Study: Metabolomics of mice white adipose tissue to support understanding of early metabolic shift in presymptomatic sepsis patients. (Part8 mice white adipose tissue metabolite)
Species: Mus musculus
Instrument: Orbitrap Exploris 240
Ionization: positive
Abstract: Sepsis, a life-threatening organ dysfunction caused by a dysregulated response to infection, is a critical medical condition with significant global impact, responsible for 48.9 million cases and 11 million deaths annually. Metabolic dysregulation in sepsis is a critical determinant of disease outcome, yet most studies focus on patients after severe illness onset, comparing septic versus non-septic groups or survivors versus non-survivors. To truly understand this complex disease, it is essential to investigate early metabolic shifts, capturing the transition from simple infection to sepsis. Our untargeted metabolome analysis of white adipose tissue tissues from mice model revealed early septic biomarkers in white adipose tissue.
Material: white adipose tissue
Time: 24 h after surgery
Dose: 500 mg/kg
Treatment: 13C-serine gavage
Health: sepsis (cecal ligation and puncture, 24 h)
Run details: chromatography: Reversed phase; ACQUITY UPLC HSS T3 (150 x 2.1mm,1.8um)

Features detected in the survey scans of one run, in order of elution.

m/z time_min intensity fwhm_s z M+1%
358.308 10.86 9.9e4 10 - -
587.868 10.86 8.1e4 18 - -
143.070 10.86 7.1e4 8 - -
503.799 10.87 8.5e4 5 - -
113.096 10.87 7.7e4 28 - -
564.359 10.87 7.5e4 10 - -
424.363 10.88 4.0e5 7 - -
463.343 10.88 2.1e5 4 - -
281.247 10.88 1.4e5 28 - -
602.429 10.88 1.0e5 11 - -
267.231 10.88 8.6e4 16 - -
595.372 10.89 8.6e5 6 2 76
672.489 10.89 1.4e5 10 - -
503.887 10.89 1.2e5 18 - -
363.310 10.89 8.9e4 11 - -
624.237 10.89 7.9e4 13 - -
206.089 10.89 7.1e4 3 - -
70.073 10.90 7.1e4 5 - -
580.416 10.91 8.2e4 5 - -
337.272 10.91 7.6e4 16 - -
441.330 10.92 1.7e5 5 2 41
86.060 10.92 9.2e4 7 - -
187.133 10.92 8.8e4 6 - -
291.232 10.92 7.7e4 4 - -
193.143 10.92 7.7e4 52 - -
660.308 10.93 8.5e5 110 1 34
678.338 10.93 4.4e5 102 - -
628.463 10.95 1.6e5 10 - -
536.390 10.95 1.1e5 10 - -
365.303 10.95 9.8e4 28 - -
399.358 10.96 5.4e5 5 1 22
540.447 10.96 4.9e5 5 1 30
620.404 10.96 2.6e5 5 - -
820.600 10.96 1.4e5 4 - -
504.389 10.96 1.0e5 12 - -
461.363 10.96 9.9e4 23 - -
521.829 10.96 8.4e4 18 - -
684.297 10.97 1.1e5 94 - -
397.304 10.97 1.0e5 3 - -
558.402 10.97 9.4e4 5 - -
658.510 10.97 9.3e4 19 - -
421.340 10.97 8.1e4 3 - -
521.772 10.97 7.9e4 9 - -
776.573 10.98 2.0e5 5 1 46
584.437 10.98 1.8e5 6 1 42
514.377 10.98 1.4e5 6 - -
197.117 10.98 8.0e4 59 - -
495.224 10.98 7.5e4 11 - -
529.332 10.99 8.7e5 6 2 65
468.289 10.99 1.2e5 4 - -
115.038 11.00 1.3e5 11 - -
131.070 11.00 7.3e4 24 - -
732.547 11.01 3.1e5 5 1 44
469.295 11.01 1.0e5 32 - -
384.838 11.01 7.2e4 5 - -
507.319 11.02 6.7e5 6 2 62
492.363 11.02 1.2e5 10 - -
246.178 11.02 9.3e4 33 - -
253.214 11.03 6.7e5 5 1 13
688.521 11.03 4.1e5 5 1 43
237.221 11.03 1.7e5 7 - -
85.101 11.03 9.5e4 118 - -
231.232 11.03 8.6e4 3 - -
199.126 11.03 8.0e4 9 - -
237.185 11.03 7.5e4 10 - -
153.127 11.03 7.5e4 14 - -
255.232 11.04 3.8e5 7 1 25
584.473 11.04 2.9e5 5 1 29
664.427 11.04 1.5e5 5 - -
470.350 11.04 8.5e4 5 - -
267.231 11.04 7.2e4 6 - -
485.306 11.05 3.8e5 6 - -
496.384 11.05 1.9e5 8 - -
242.248 11.05 1.1e5 3 - -
472.780 11.05 9.3e4 79 - -
323.916 11.05 8.0e4 18 - -
543.842 11.05 7.4e4 13 - -
70.073 11.05 7.1e4 18 - -
644.495 11.07 6.2e5 5 1 31
952.577 11.07 2.3e5 6 1 50
701.409 11.07 1.2e5 176 - -
121.101 11.07 9.8e4 7 - -
111.080 11.07 8.7e4 123 - -
415.212 11.07 7.5e4 9 - -
600.468 11.09 7.0e5 5 1 37
422.327 11.09 1.2e5 10 - -
716.516 11.09 1.2e5 5 - -
463.795 11.09 1.1e5 3 - -
535.335 11.09 9.9e4 53 - -
544.340 11.09 9.8e4 5 - -
479.371 11.09 7.1e4 7 - -
698.264 11.10 9.0e5 117 - -
908.552 11.10 3.4e5 6 1 57
496.340 11.10 3.1e5 5 1 26
429.240 11.10 1.7e5 13 - -
579.361 11.10 9.2e4 20 - -
286.274 11.10 8.4e4 8 - -
708.457 11.11 1.5e5 5 - -
628.500 11.11 1.3e5 5 - -
700.263 11.11 1.2e5 120 - -
352.321 11.11 8.6e4 7 - -
106.086 11.11 7.3e4 7 - -
518.812 11.11 7.2e4 16 - -
377.326 11.11 7.1e4 3 - -
556.442 11.12 9.2e5 5 1 30
71.086 11.12 2.7e5 18 - -
452.358 11.12 1.0e5 5 - -
358.368 11.13 2.2e5 5 - -
312.362 11.13 1.9e5 10 - -
834.604 11.13 8.3e4 21 - -
864.526 11.14 4.2e5 6 1 60
699.267 11.14 2.8e5 103 - -
150.027 11.14 1.1e5 124 - -
167.034 11.14 9.0e4 9 - -
790.588 11.14 8.6e4 4 - -
113.132 11.14 8.5e4 8 - -
114.055 11.14 7.7e4 7 - -
746.563 11.15 1.0e5 8 - -
127.112 11.15 8.3e4 23 - -
564.359 11.15 8.2e4 53 - -
143.070 11.16 8.1e4 8 - -
752.482 11.16 7.9e4 4 - -
624.236 11.16 7.6e4 11 - -
215.126 11.16 7.5e4 7 - -
820.499 11.19 4.7e5 6 1 52
292.285 11.19 3.4e5 5 - -
297.241 11.19 2.0e5 6 - -
675.261 11.19 1.3e5 4 - -
407.337 11.20 1.6e5 5 - -
513.322 11.20 1.2e5 108 - -
573.358 11.20 1.1e5 13 - -
668.347 11.20 9.2e4 3 - -
89.964 11.20 8.1e4 11 - -
218.212 11.20 7.8e4 5 - -
521.829 11.20 7.4e4 9 - -
637.305 11.21 2.8e5 5 1 33
512.316 11.21 1.4e5 5 - -
514.376 11.21 8.8e4 10 - -
127.075 11.21 8.1e4 38 - -
565.855 11.21 7.9e4 18 - -
363.311 11.22 6.9e5 5 1 22
776.473 11.22 4.5e5 5 1 50
659.288 11.22 2.8e5 6 - -
341.267 11.22 9.7e4 3 - -
152.969 11.22 7.7e4 15 - -
150.112 11.22 7.5e4 7 - -
336.311 11.23 7.2e5 5 1 19
474.402 11.23 7.9e4 19 - -
139.075 11.23 7.2e4 25 - -
540.410 11.24 1.9e5 7 - -
135.117 11.24 9.1e4 18 - -
98.079 11.24 8.4e4 72 - -
760.463 11.24 8.1e4 6 - -
359.243 11.24 8.0e4 11 - -
103.075 11.24 7.7e4 13 - -
267.231 11.24 7.5e4 34 - -
732.447 11.25 3.7e5 7 1 57
470.351 11.27 1.1e5 9 - -
237.221 11.27 8.8e4 17 - -
313.310 11.27 7.9e4 4 - -
269.248 11.29 3.8e5 5 - -
556.342 11.29 1.2e5 5 - -
174.962 11.29 8.6e4 16 - -
411.319 11.29 8.3e4 5 - -
193.143 11.29 7.8e4 22 - -
433.332 11.29 7.8e4 3 - -
491.309 11.29 7.6e4 16 - -
193.970 11.29 7.6e4 3 - -
309.240 11.30 1.0e5 14 - -
315.253 11.30 9.9e4 9 - -
244.191 11.30 8.6e4 118 - -
136.990 11.30 8.0e4 43 - -
223.169 11.30 7.9e4 109 - -
257.248 11.30 7.8e4 12 - -
688.421 11.31 3.2e5 5 1 56
491.429 11.31 2.7e5 109 - -
557.348 11.31 1.4e5 15 - -
601.374 11.31 1.2e5 14 - -
199.133 11.31 7.9e4 41 - -
135.102 11.31 7.2e4 9 - -
280.263 11.32 2.2e5 5 - -
426.324 11.32 1.3e5 9 - -
644.395 11.33 2.6e5 6 1 53
600.368 11.33 1.8e5 5 - -
115.039 11.33 1.5e5 19 - -
448.336 11.33 1.0e5 9 - -
649.303 11.33 8.3e4 116 - -
168.102 11.33 7.7e4 7 - -
349.237 11.34 1.7e5 5 - -
452.358 11.34 1.2e5 4 - -
177.956 11.34 8.4e4 43 - -
551.345 11.35 8.0e4 5 - -
535.335 11.36 7.4e4 7 - -
790.588 11.37 1.6e5 8 1 48
572.372 11.37 8.8e4 5 - -
190.988 11.37 7.6e4 57 - -
97.101 11.38 7.6e4 12 - -
478.368 11.40 7.9e4 9 - -
439.380 11.40 7.6e4 5 - -
350.327 11.41 1.7e5 18 - -
